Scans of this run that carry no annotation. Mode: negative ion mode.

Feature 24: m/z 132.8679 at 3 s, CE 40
> 132.8680 100,
> 66.0099 1

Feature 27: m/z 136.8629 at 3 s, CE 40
> 136.8630 100,
> 59.0140 4,
> 92.9773 4,
> 93.0345 2,
> 93.0459 2,
> 98.9465 1

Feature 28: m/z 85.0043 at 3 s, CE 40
> 84.4372 100

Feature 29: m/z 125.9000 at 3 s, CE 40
> 125.8999 100,
> 117.0053 4,
> 89.1079 3

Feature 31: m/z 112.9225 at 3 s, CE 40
> 68.9959 100,
> 112.9227 23

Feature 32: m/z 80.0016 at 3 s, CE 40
> 80.0016 100,
> 50.5606 4,
> 53.9385 3,
> 58.8056 3

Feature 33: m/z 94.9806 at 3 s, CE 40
> 76.9701 100,
> 94.9807 78,
> 68.0143 7

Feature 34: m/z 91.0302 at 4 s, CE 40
> 91.0303 100,
> 50.0038 33,
> 72.3918 10,
> 55.0616 9,
> 63.1890 9,
> 59.4295 8

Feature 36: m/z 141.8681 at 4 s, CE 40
> 141.8682 100,
> 59.0139 62,
> 60.0172 50,
> 53.9948 3,
> 65.0179 3

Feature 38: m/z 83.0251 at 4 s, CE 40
> 83.0252 100,
> 64.2810 7

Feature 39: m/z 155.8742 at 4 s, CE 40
> 57.9758 100,
> 155.8742 67,
> 135.0322 9

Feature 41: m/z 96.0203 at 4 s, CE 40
> 96.0203 100,
> 62.9937 13,
> 54.0237 11

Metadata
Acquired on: Thermo Orbitrap Exploris 120
Run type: pooled QC
Sample: chromatography: HILIC; Atlantis Premier BEH Z-HILIC Column (2.1 × 100 mm, 1.7 μm); material: Tumor cells
Title: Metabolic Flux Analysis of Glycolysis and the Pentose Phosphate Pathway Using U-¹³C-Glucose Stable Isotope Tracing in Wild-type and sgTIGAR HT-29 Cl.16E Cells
